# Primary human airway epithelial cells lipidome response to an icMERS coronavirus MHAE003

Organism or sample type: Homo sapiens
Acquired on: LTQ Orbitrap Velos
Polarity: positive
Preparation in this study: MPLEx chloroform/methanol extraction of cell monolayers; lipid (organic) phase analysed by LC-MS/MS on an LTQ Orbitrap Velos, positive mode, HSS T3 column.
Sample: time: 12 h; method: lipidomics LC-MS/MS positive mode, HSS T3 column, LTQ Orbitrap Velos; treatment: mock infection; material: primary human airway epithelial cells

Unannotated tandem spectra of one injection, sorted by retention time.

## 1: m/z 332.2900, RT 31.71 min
149.122 170
151.197 141
152.140 82
161.152 123
162.202 82
220.134 89
222.773 104
230.189 183
244.294 69
253.200 63
257.017 83
260.250 176
269.223 175
272.151 147
296.218 299
301.986 76
315.387 999
316.298 93

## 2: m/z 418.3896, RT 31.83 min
95.103 51
97.112 44
113.128 292
131.121 999
132.169 54
219.253 43
362.419 209
399.757 54
400.492 313
401.360 112

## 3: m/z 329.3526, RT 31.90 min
98.984 242
109.100 86
135.080 142
175.111 81
185.193 58
189.127 241
195.035 123
203.142 420
233.230 59
235.733 61
268.271 73
281.302 60
299.313 999
311.311 122
312.299 193

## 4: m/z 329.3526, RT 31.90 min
163.204 167
177.148 115
183.120 42
203.221 566
232.150 43
241.202 67
251.147 241
253.222 267
273.326 187
282.305 42
303.378 48
311.340 999

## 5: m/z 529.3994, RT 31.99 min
333.170 41
403.450 57
407.465 67
417.454 51
441.528 44
444.543 69
445.548 55
451.440 43
455.503 64
469.546 127
473.438 754
483.664 55
484.576 84
485.541 57
493.558 137
494.560 83
510.618 149
511.591 999
512.599 132

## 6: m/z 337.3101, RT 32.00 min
125.156 674
194.250 967
207.237 677
208.128 850
224.134 536
252.298 502
319.794 999

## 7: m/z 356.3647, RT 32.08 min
295.300 274
296.331 112
297.335 58
310.347 120
326.341 49
338.342 999
339.346 76

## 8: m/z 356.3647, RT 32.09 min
231.286 45
267.312 198
281.321 56
300.348 145
301.143 41
314.376 68
320.799 99
325.724 40
339.421 999
340.226 74

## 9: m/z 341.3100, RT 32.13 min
111.138 963
123.118 999
137.141 786
151.182 419
154.082 76
268.239 115
281.351 124
286.311 198
297.275 64
325.189 63

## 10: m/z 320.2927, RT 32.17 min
135.141 754
138.150 365
150.197 315
152.196 546
154.107 347
162.073 290
173.160 395
175.129 999
176.185 658
184.226 411
189.219 384
191.194 243
208.256 244
217.191 451
235.297 418
248.307 710
260.200 391
274.253 251
276.264 284
278.312 574

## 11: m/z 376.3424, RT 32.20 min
151.115 47
152.156 49
207.244 40
246.287 86
291.024 46
313.372 43
318.385 40
320.328 40
358.354 698
359.415 999
360.392 58

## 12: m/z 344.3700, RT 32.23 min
90.860 359
106.912 376
123.114 393
131.829 404
159.034 467
228.131 332
243.175 850
246.169 320
314.950 395
326.334 999
327.198 369

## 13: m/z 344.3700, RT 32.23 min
149.151 58
175.223 68
187.237 114
201.243 141
205.227 53
219.268 64
243.277 999
244.268 47
260.074 47
288.358 179
300.249 88
326.401 732

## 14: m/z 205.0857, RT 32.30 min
83.100 107
147.187 69
148.171 229
149.198 526
150.027 115
162.093 66
163.215 999
164.165 199
187.234 937

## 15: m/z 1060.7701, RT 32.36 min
227.235 999
228.243 41
271.255 83
359.375 131
1044.032 260

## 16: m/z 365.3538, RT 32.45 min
109.138 999
155.182 510
193.225 569
197.236 475
280.833 296
335.666 320

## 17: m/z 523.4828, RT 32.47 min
449.480 42
463.547 116
465.558 413
467.445 60
487.720 72
505.556 766
506.579 999

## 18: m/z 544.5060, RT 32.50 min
140.148 44
405.483 442
431.515 93
432.504 999
526.602 66

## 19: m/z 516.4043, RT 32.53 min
385.918 44
389.675 97
404.499 229
430.881 54
439.749 57
442.667 61
453.498 264
457.469 56
458.510 108
459.538 165
460.518 538
471.567 999
472.188 41
474.542 64
480.658 153
497.662 310
499.540 298
507.677 78

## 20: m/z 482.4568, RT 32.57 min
356.428 62
382.450 82
383.472 110
397.403 50
407.757 67
409.483 52
418.848 40
423.376 117
425.788 190
426.664 103
436.520 119
446.509 90
464.523 999
465.533 736

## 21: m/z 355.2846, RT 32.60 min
113.124 180
131.036 569
187.152 47
225.218 50
234.086 69
239.286 73
267.290 98
299.308 999
300.223 65

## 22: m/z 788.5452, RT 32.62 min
184.103 189
603.734 999
674.721 92
675.870 86
676.767 52
754.738 88
770.796 441
771.829 53

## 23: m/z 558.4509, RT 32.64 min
413.690 48
425.505 47
436.809 62
461.718 55
468.692 86
474.667 59
477.656 102
479.779 43
482.704 85
484.660 56
494.694 53
495.696 176
497.764 172
498.688 118
499.508 82
500.592 244
501.824 186
511.835 55
513.747 166
515.622 121
522.744 91
523.678 164
526.726 111
528.662 42
530.528 52
539.754 291
540.683 999
541.679 700
543.757 43
549.646 86

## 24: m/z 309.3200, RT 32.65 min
123.162 999
155.194 160
180.126 65
181.217 50
195.217 70
212.221 79
226.279 51
240.043 213
292.227 313

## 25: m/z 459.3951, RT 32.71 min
137.124 41
175.060 115
319.397 53
329.311 46
399.412 135
400.461 80
401.472 89
403.404 744
413.435 56
414.505 49
423.508 74
440.679 124
441.531 999
442.412 305

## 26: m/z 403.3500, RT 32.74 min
356.566 52
366.509 584
367.508 76
384.518 999
385.504 120

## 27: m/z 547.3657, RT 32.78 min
406.391 47
433.662 112
435.511 90
447.767 50
473.735 53
474.670 41
487.694 169
491.546 213
501.579 80
511.664 89
514.749 106
515.750 221
528.674 308
529.652 999
530.550 255
531.373 58

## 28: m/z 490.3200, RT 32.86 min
321.125 71
322.128 83
377.187 410
378.191 999
433.249 69
434.253 583

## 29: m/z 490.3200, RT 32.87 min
378.386 67
433.417 261
434.389 999
472.560 45
473.506 163

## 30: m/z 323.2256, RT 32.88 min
99.092 142
121.151 138
123.154 999
137.142 593
148.876 144
209.150 201
239.256 393
267.308 917
279.289 268
280.752 197
306.151 802
